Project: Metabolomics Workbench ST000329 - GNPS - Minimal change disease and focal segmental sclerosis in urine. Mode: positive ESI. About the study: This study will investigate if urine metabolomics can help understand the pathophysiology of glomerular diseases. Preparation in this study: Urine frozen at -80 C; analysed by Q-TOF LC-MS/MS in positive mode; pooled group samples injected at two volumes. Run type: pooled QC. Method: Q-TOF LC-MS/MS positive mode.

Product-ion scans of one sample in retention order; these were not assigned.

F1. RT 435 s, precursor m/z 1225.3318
373.098|999 371.103|989 431.085|904 355.072|902 430.089|814 447.115|737 445.120|730 356.065|727 372.103|636 429.088|614 357.069|614 282.052|402 505.106|392 446.119|349 432.083|334 503.087|334 285.043|310 358.064|303 523.146|274 223.088|231 300.077|225 281.061|215 507.109|207 295.102|202 297.113|196 1190.281|189 356.417|187 342.020|186 449.121|178 579.118|174 416.036|172 374.096|167 504.089|164 296.116|157 448.088|150 1189.288|150

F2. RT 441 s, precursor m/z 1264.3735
59.059|999 854.117|315 992.688|309 66.055|282 1033.501|243 531.258|178 1013.301|172 594.901|167 1188.554|166 445.756|161 454.066|160 619.427|159 173.957|147 327.821|147 748.968|146 831.119|146 861.987|146 151.164|141 717.345|139 610.115|137 99.110|137 248.953|136 888.085|136 586.399|136 1172.643|136 694.864|135 788.217|128 1038.106|127 455.414|127 795.475|126 95.936|126 206.762|126 58.063|125 273.019|125 376.851|125 383.774|125

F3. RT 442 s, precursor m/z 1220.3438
371.099|999 445.118|780 355.072|574 429.087|484 221.080|319 519.139|267 503.127|147 226.948|117 205.016|104 324.978|103 281.058|93 446.110|88 667.163|88 403.718|77 519.212|76 396.652|65 356.071|63 577.131|63 337.679|61 371.189|58 1152.159|57 1185.273|57 1186.320|55 651.169|53 414.301|52 429.176|52 522.475|52 446.233|51 297.095|51 176.817|49 372.113|47 858.952|45 273.711|45 1185.352|45 1126.602|43 1063.912|43

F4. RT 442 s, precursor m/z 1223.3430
371.097|999 355.065|707 503.104|645 356.065|459 221.080|422 504.102|396 372.096|395 373.103|378 357.069|360 445.123|295 429.092|291 430.082|253 342.016|241 297.077|223 281.043|221 684.545|206 156.151|199 371.148|198 431.092|167 167.049|148 432.071|144 447.094|144 446.107|140 223.085|138 447.151|132 343.015|131 667.178|117 1150.944|116 370.142|111 432.102|110 450.546|109 1102.974|106 448.083|98 964.207|96 113.147|95 282.061|94

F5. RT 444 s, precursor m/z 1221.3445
371.097|999 355.069|755 372.095|606 221.084|561 445.111|412 429.090|384 503.113|284 341.006|222 890.242|203 446.149|186 446.113|183 266.993|178 604.155|165 430.096|161 1151.786|160 298.096|142 447.118|134 374.014|129 412.958|123 811.778|105 371.152|105 371.287|96 471.028|89 593.153|85 267.041|84 992.712|81 701.557|81 510.934|80 521.203|80 944.412|78 471.126|77 986.532|76 222.068|76 191.787|75 248.880|75 608.185|75

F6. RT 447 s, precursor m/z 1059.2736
371.098|999 373.098|489 448.115|469 445.116|338 372.108|231 760.262|229 374.098|215 355.065|215 429.085|207 447.117|206 223.067|181 123.946|179 503.103|178 238.984|168 356.050|168 1059.264|163 187.956|153 359.053|142 446.113|132 432.077|131 340.766|128 175.145|121 297.083|111 447.168|105 281.040|104 899.865|102 373.174|100 519.133|93 890.894|88 431.082|88 371.207|79 430.069|79 681.268|77 396.846|75 793.708|71 239.031|70

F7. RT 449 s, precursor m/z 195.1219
45.037|999 96.066|471 116.967|401 45.056|187 148.105|184 93.048|149 183.953|76 143.145|58 96.094|54 157.927|53

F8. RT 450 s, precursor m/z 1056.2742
371.101|999 445.119|558 355.072|478 429.090|321 519.137|198 281.049|175 73.046|96 936.110|93 594.128|83 73.062|76 416.013|73 841.534|73 503.120|71 667.182|66 156.917|65 371.241|61 371.883|60 371.195|57 371.410|55 356.059|48 380.225|48 593.161|47 371.659|43 341.020|42 493.925|41 852.668|41 373.945|41 446.143|41 1001.999|41 355.722|39 787.699|37 519.200|36 855.325|35 445.220|35 302.804|34 238.035|34

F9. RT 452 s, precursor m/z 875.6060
875.600|999 226.939|241 461.028|165 575.338|107 733.033|85 284.837|70 642.019|65 779.693|65 776.664|65 551.816|62 457.268|60 361.763|57 559.670|56 348.832|56 459.274|56 232.748|56 234.240|56 333.681|55 372.816|53 481.821|53 168.090|52 395.474|52 281.087|51 526.278|51 461.352|51 112.903|51 322.816|51 382.245|51 802.424|51 334.406|51 299.785|49 366.969|48 103.028|47 227.006|47 453.503|47

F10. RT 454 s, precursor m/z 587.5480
587.549|999 490.378|166 190.120|45 572.925|37 90.884|36 535.143|36 528.427|36 523.500|34 193.829|33 257.075|33 547.250|33 409.834|31 545.826|31 474.185|31

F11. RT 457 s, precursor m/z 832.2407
355.072|999 281.043|510 226.946|348 356.074|306 221.077|196 429.088|180 295.088|162 341.020|151 282.056|132 193.030|114 184.079|98 815.629|86 222.080|80 226.999|75 341.088|75 355.177|64 503.185|63 89.059|60 267.011|58 415.728|56 832.244|55 648.497|55 147.061|52 174.890|52 357.849|51 506.089|51 75.887|51 708.619|51 775.303|51 94.956|50 361.816|49 349.016|48 763.751|47 156.838|47 158.143|47 830.339|47

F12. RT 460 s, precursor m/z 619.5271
619.534|999 84.935|364 440.510|316 203.971|226 290.835|172 137.136|159 389.094|130 278.887|125 232.100|100 145.977|95 308.328|94 487.221|93 379.274|92 523.895|85 553.533|85 244.244|79 52.904|79 245.935|74 290.292|72 507.434|72 173.011|72 568.024|71 120.092|69 384.132|69 342.697|69 172.091|68 559.169|67 577.848|67 555.194|67

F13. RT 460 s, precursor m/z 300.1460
106.059|999 93.059|882 119.001|568 80.051|349 93.090|179 47.047|175 139.098|144 134.058|129 106.094|112 211.889|112 160.049|111 294.131|111

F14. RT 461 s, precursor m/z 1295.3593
371.103|999 355.070|666 445.120|604 429.096|494 281.053|459 430.090|249 356.072|232 372.096|218 503.107|217 446.126|197 504.110|193 577.115|143 519.133|137 371.174|115 221.085|107 341.020|93 59.060|76 369.120|76 295.097|75 297.093|72 296.096|67 281.115|55 248.989|54 578.130|53 420.852|51 816.222|51 415.015|49 1159.646|47 1039.287|46 652.134|44 371.225|44 1037.233|44 389.104|43 221.125|41 430.176|40 577.191|39

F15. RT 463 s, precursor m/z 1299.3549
372.098|999 371.100|817 355.067|810 431.088|698 373.100|619 429.087|606 357.065|498 358.071|492 374.095|447 430.093|447 356.067|443 445.113|400 446.115|316 447.116|253 523.122|249 283.055|231 581.122|226 507.108|225 343.011|213 448.122|206 432.085|196 519.120|168 281.055|158 578.126|155 449.114|153 282.048|151 506.119|148 223.082|145 505.107|131 369.122|128 133.003|119 504.107|117 579.116|108 298.074|103 431.177|103 816.192|100

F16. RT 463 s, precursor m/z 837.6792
837.687|999 778.588|556 654.617|220 86.092|139 313.277|93 146.983|90 239.105|83 778.345|77 380.086|76 779.728|70 785.444|64 220.886|54 778.723|50 229.134|49 654.709|46 592.324|45 324.262|45 143.922|45 474.301|45 821.322|43 720.364|42 548.325|42 236.178|42 286.011|42 283.897|41 567.647|41 644.856|41 603.701|40 199.866|40

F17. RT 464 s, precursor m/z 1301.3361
356.066|999 357.070|858 355.073|515 358.077|465 371.098|420 375.089|392 374.089|387 585.003|379 283.050|378 446.118|348 431.085|336 915.630|336 432.079|293 447.114|286 505.105|280 549.374|271 508.600|270 73.052|252 281.040|212 434.080|208 355.111|199 436.404|197 450.095|192 375.154|181 433.758|180 445.113|174 343.020|169 373.091|165 430.117|157 226.939|157 359.079|154 433.496|153 504.126|151 641.450|148 405.197|146 270.263|135

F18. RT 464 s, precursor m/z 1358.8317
711.371|999 710.379|732 429.095|298 712.387|295 1176.153|262 371.095|195 780.701|187 1152.782|184 545.486|175 1031.413|174 830.719|171 560.702|166 573.932|165 934.498|165 269.716|156 583.189|151 1091.935|150 110.971|149 398.163|149 379.979|149 161.995|148 567.947|148 1115.215|148 377.932|148 288.309|147 776.097|145 270.330|144 114.066|140 280.808|140 1191.741|137 524.926|136 318.045|135 781.068|134 547.250|133 725.940|133 1026.161|133

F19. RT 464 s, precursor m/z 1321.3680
45.046|999 812.164|219 1106.886|186 591.109|139 877.657|133 611.816|128 161.855|124 690.885|121 193.102|116 570.979|106 821.522|106 89.901|104 654.921|103 214.244|103 1076.652|100 341.830|99 828.568|98 499.368|98 625.532|98 1044.315|93 614.462|88 818.743|88 686.228|87 203.799|87 562.294|87 728.760|87 1195.690|85 806.200|84 783.353|83 822.182|82 526.422|82 369.946|81 580.086|81 394.674|81 957.732|81 349.990|78

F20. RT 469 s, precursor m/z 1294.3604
355.072|999 371.102|923 429.088|881 445.126|849 503.104|579 281.049|379 142.184|309 519.143|193 817.652|159 652.129|139 448.829|120 504.102|118 589.700|115 221.084|110 297.069|108 466.375|101 694.236|101 281.086|98 1167.239|93 355.136|91 1043.681|87 534.240|86 312.039|83 285.997|82 295.097|80 429.218|80 802.397|79 573.176|76 223.748|75 580.515|75 674.002|74 826.471|73 1072.398|73 291.036|71 411.826|71 911.187|71

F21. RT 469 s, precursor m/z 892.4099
892.408|999 309.277|172 481.141|135 51.020|106 517.041|102 564.666|98 833.686|97 453.318|97 179.862|88 859.171|88 568.920|84 770.529|80 519.451|79 403.153|76 433.267|75 478.410|74 599.044|74 824.391|74 622.133|70 166.878|70 583.467|69 368.974|69 288.716|66 192.057|66 577.764|66 728.078|65 760.177|65 551.100|65 229.073|65 254.942|65 798.268|65 187.145|65 296.233|65 707.722|64 564.869|64 66.921|62

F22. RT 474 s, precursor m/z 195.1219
116.966|999 45.032|654 102.036|332 45.050|174 120.977|132 88.935|109 96.070|102 117.073|101 79.086|86 96.990|73 159.062|72 99.032|68 79.049|66 115.099|61

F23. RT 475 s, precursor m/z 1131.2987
371.100|999 372.112|701 445.126|592 1131.304|539 281.043|487 429.080|428 356.060|316 491.383|270 341.013|255 297.073|242 1020.177|236 356.104|230 355.064|209 448.096|175 519.152|175 1044.577|175 503.082|173 1063.803|158 503.134|157 583.329|157 73.046|152 607.284|151 281.085|135 926.552|133 504.120|125 727.025|120 774.376|112 429.784|100 978.933|100 432.956|99 507.693|98 692.594|98 828.305|98 371.220|94 1013.594|94 371.805|94

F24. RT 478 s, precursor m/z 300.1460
300.143|999 106.065|959 282.129|142 264.854|141 89.054|119 106.095|111 106.129|94 209.167|81 135.108|68 73.012|66 209.893|64 246.010|62 129.134|60

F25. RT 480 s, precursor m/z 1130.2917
371.099|999 355.070|671 429.094|460 445.118|338 281.049|303 1130.292|217 341.990|173 372.093|153 858.779|96 593.156|87 371.283|65 341.018|63 371.725|63 430.080|60 630.546|59 355.149|54 281.111|53 446.131|52 520.908|51 429.195|50 886.252|50 373.461|48 1017.935|48 297.075|47 980.981|45 593.221|45 445.186|45 371.214|44 182.965|43 355.245|40 644.013|40 610.340|38 1088.123|38 645.702|37 221.095|36 222.076|36

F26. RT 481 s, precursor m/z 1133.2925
371.100|999 446.120|690 372.097|404 355.069|378 1133.300|375 445.095|325 373.101|305 342.001|297 520.129|245 448.128|195 282.051|178 374.079|167 341.016|156 430.084|136 578.098|133 372.164|132 522.111|125 343.000|105 374.114|104 562.159|100 356.063|96 431.099|95 447.123|95 73.042|93 429.073|93 297.132|90 207.026|89 252.948|81 356.338|80 297.077|80 499.739|79 374.293|76 1007.554|75 449.092|72 447.002|71 472.910|69

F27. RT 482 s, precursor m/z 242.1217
106.063|999 168.055|321 187.091|153 148.059|134 45.063|115 145.997|108 85.911|105 214.777|101 105.916|96

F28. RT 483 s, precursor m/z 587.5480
587.549|999 89.067|154 538.120|101 500.730|94 386.331|75 266.790|64 112.099|61 165.191|59 48.017|49 373.934|49 378.656|48 315.174|47 161.032|46 261.162|45 571.980|45 408.987|42 333.324|42 179.994|42 180.804|42 317.287|41 307.289|41 299.873|41 377.330|38 205.837|38 358.425|38 205.244|38 559.696|38

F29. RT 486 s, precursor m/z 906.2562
355.069|999 429.084|772 295.101|283 281.046|215 906.254|211 341.013|208 282.051|151 207.028|130 208.017|124 356.071|118 147.068|111 369.101|102 430.091|99 808.002|85 429.176|84 355.150|53 281.088|52 740.653|51 379.811|48 704.890|48 532.264|46 221.076|44 697.805|44 208.093|43 300.758|40 723.745|40 846.719|39 358.673|38 341.064|38 62.001|37 455.903|37 196.235|35 789.458|35 58.089|34 478.247|34 158.967|34

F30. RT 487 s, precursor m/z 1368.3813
371.100|999 445.120|545 429.089|499 355.072|483 503.101|322 281.053|283 577.127|173 519.142|145 221.092|108 297.089|102 341.012|82 295.099|49 371.231|46 741.185|42 356.058|38 430.096|38 369.118|35 372.085|33 1095.216|32 355.172|30 429.273|30 267.008|28 282.101|28 267.035|27 889.227|25 1111.267|24 415.027|24 223.057|20 799.137|18 445.759|18 767.242|17 282.139|17 415.857|16 430.272|16 431.678|16 446.133|15
